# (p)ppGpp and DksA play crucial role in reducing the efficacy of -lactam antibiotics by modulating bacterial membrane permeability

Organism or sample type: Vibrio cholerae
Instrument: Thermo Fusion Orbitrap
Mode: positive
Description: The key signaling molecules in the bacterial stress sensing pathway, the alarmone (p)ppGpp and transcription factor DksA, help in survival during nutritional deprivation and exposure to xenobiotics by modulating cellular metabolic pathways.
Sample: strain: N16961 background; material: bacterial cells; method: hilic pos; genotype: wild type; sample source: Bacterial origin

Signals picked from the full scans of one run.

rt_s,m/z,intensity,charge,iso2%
1059,297.2399,6.5e3,-,-
1061,183.1016,9.6e3,-,-
1061,115.0977,6.5e3,-,-
1061,129.0659,6.0e3,-,-
1063,126.0914,9.1e3,-,-
1063,472.5765,6.5e3,-,-
1064,466.1397,2.4e4,-,-
1064,116.1071,7.9e3,-,-
1064,134.0601,7.3e3,-,-
1064,180.8716,7.2e3,-,-
1064,544.5118,6.5e3,-,-
1066,124.0394,4.7e4,-,-
1066,127.1118,1.0e4,-,-
1066,171.1016,7.7e3,-,-
1066,202.0561,7.5e3,-,-
1066,289.1413,6.0e3,-,-
1068,81.0700,2.3e4,-,-
1068,73.0650,1.9e4,-,-
1068,185.1536,1.5e4,-,-
1068,132.0656,1.4e4,-,-
1068,207.1744,1.1e4,-,-
1068,176.0931,7.5e3,-,-
1068,177.1122,7.4e3,-,-
1068,180.1020,6.3e3,-,-
1068,372.3191,6.2e3,-,-
1068,345.0872,6.2e3,-,-
1070,125.0962,1.5e4,-,-
1070,215.1642,1.2e4,-,-
1070,429.0890,8.3e3,-,-
1070,211.1693,8.0e3,-,-
1070,272.2585,7.1e3,-,-
1070,452.3220,5.9e3,-,-
1072,278.9518,1.6e4,-,-
1072,137.0250,6.6e3,-,-
1073,199.1693,9.0e4,-,-
1075,235.1905,5.9e3,-,-
1077,151.1118,1.1e4,-,-
1077,115.0885,9.2e3,-,-
1077,116.9860,7.9e3,-,-
1077,133.0795,5.8e3,-,-
1079,276.2534,8.7e3,-,-
1079,128.1071,8.2e3,-,-
1079,218.9433,7.8e3,-,-
1079,151.9746,6.5e3,-,-
1079,114.0764,6.3e3,-,-
1079,167.1431,6.2e3,-,-
1079,410.7204,6.1e3,-,-
1080,219.1744,8.5e3,-,-
1080,166.1074,7.5e3,-,-
1080,466.1487,6.6e3,-,-
1080,537.1658,6.3e3,-,-
1080,201.1485,6.0e3,-,-
1080,89.0711,5.9e3,-,-
1080,165.0911,5.9e3,-,-
1084,121.1013,7.0e3,-,-
1086,122.0601,8.8e3,-,-
1086,176.0929,7.2e3,-,-
1086,324.7116,7.0e3,-,-
1087,155.1067,1.2e4,-,-
1087,176.0231,1.2e4,-,-
1087,75.0918,9.6e3,-,-
1087,123.1169,7.8e3,-,-
1087,137.0249,6.3e3,-,-
1089,195.1228,1.7e4,-,-
1089,217.2162,1.1e4,-,-
1089,124.0244,7.9e3,-,-
1089,122.0894,6.3e3,-,-
1091,139.0754,2.1e4,-,-
1091,255.2319,1.7e4,-,-
1091,158.9965,1.4e4,-,-
1091,169.1223,1.3e4,-,-
1091,163.0390,9.7e3,-,-
1091,158.0812,8.3e3,-,-
1091,95.0857,7.8e3,-,-
1091,160.0969,6.8e3,-,-
1093,98.9755,1.9e4,-,-
1093,195.0877,1.3e4,-,-
1093,334.7903,6.0e3,-,-
1095,127.0754,1.1e4,-,-
1096,465.1424,6.5e4,-,-
1096,111.1169,3.0e4,-,-
1096,447.1166,2.6e4,1,-
1096,234.2428,2.2e4,-,-
1096,371.1013,1.8e4,-,-
1098,287.2217,8.4e4,-,-
1098,217.1799,7.5e3,-,-
1098,135.1169,6.5e3,-,-
1100,111.0806,1.4e4,-,-
1100,141.0911,1.4e4,-,-
1100,109.1013,1.0e4,-,-
1100,199.1329,6.7e3,-,-
1100,181.1223,6.5e3,-,-
1102,129.1275,6.7e3,-,-
1102,124.0758,6.3e3,-,-
1103,116.0166,2.7e4,-,-
1103,155.1431,1.1e4,-,-
1103,221.1536,9.6e3,-,-
1103,129.0911,8.1e3,-,-
1103,159.1016,8.0e3,-,-
1103,176.0930,7.2e3,-,-
1103,133.0795,6.1e3,-,-
1103,137.0652,5.9e3,-,-
1105,195.1228,1.6e4,-,-
1105,219.0176,1.2e4,-,-
1105,239.1490,7.1e3,-,-
1105,97.0649,6.6e3,-,-
1105,124.0587,6.1e3,-,-
1107,137.1325,5.9e4,-,-
1107,171.1380,2.4e4,-,-
1107,143.1067,2.3e4,-,-
1107,152.1282,2.1e4,-,-
1107,133.0860,1.8e4,-,-
1107,141.1638,1.8e4,-,-
1107,153.0911,9.3e3,-,-
1107,209.1536,8.1e3,-,-
1109,184.0455,2.7e4,-,-
1109,113.0598,8.7e3,-,-
1111,159.1128,1.7e4,-,-
1111,197.1536,1.1e4,-,-
1111,171.1016,7.7e3,-,-
1112,448.1172,7.1e3,-,-
1112,537.1655,6.0e3,-,-
1114,153.1274,2.9e4,-,-
1116,115.0755,1.7e4,-,-
1116,118.0686,1.4e4,-,-
1116,141.1275,6.1e3,-,-
1118,374.6861,6.1e3,-,-
1118,152.0707,6.0e3,-,-
1119,452.3220,6.6e3,-,-
1119,212.8423,6.4e3,-,-
1121,113.0711,1.2e4,-,-
1121,95.0605,1.0e4,-,-
1121,144.0656,9.4e3,-,-
1121,144.1020,9.2e3,-,-
1121,256.1908,6.3e3,-,-
1123,90.0551,1.6e4,-,-
1123,200.1726,1.3e4,-,-
1123,213.1849,1.1e4,-,-
1123,263.2493,8.0e3,-,-
1123,408.7230,5.9e3,-,-
1125,288.2250,1.7e4,-,-
1125,102.0551,1.2e4,-,-
1125,107.0856,7.3e3,-,-
1125,334.3034,6.6e3,-,-
1126,195.1228,1.7e4,-,-
1128,334.7903,8.4e3,-,-
1130,75.0555,1.7e4,-,-
1130,176.0930,9.9e3,-,-
1130,278.9556,7.5e3,-,-
1130,81.0172,6.2e3,-,-
1132,483.0760,1.8e4,-,-
1132,132.1020,1.5e4,-,-
1132,190.1074,6.3e3,-,-
1132,223.1693,6.2e3,-,-
1134,162.0761,9.2e3,-,-
1134,309.2466,7.3e3,-,-
1134,187.1329,7.0e3,-,-
1134,398.6440,6.2e3,-,-
1134,124.0758,6.1e3,-,-
1134,253.1799,6.0e3,-,-
1134,122.0894,5.9e3,-,-
1135,241.2163,1.1e4,-,-
1135,298.2208,6.7e3,-,-
1135,131.0704,6.1e3,-,-
1137,89.0711,6.2e3,-,-
1137,355.0116,6.0e3,-,-
1137,421.3223,5.8e3,-,-
1139,167.1067,1.1e4,-,-
1139,256.2635,1.0e4,-,-
1139,170.1176,7.6e3,-,-
1141,264.2534,1.7e4,-,-
1141,123.0846,9.4e3,-,-
1141,202.1074,7.1e3,-,-
1141,137.0250,5.9e3,-,-
1142,126.0550,1.0e4,-,-
1142,183.1380,7.8e3,-,-
1144,372.3192,6.1e3,-,-
1146,115.0867,1.5e4,-,-
1146,269.2112,1.0e4,-,-
1146,72.0445,8.4e3,-,-
1146,372.7462,7.7e3,-,-
1146,139.0867,6.5e3,-,-
1146,334.3035,6.0e3,-,-
1148,217.1071,2.4e4,-,-
1148,176.0931,8.6e3,-,-
1148,173.1173,7.8e3,-,-
1148,126.0663,6.7e3,-,-
1148,485.0734,6.0e3,-,-
1148,120.0557,6.0e3,-,-
1150,297.2173,3.1e4,-,-
1150,110.0602,1.1e4,-,-
1150,584.6094,6.7e3,-,-
1150,179.1278,6.1e3,-,-
1151,123.0554,7.3e4,-,-
1151,234.9172,6.0e3,-,-
1153,125.0710,1.4e4,-,-
1153,143.0816,8.1e3,-,-
1153,236.1129,7.4e3,-,-
1155,139.1482,1.3e4,-,-
1155,274.8265,6.0e3,-,-
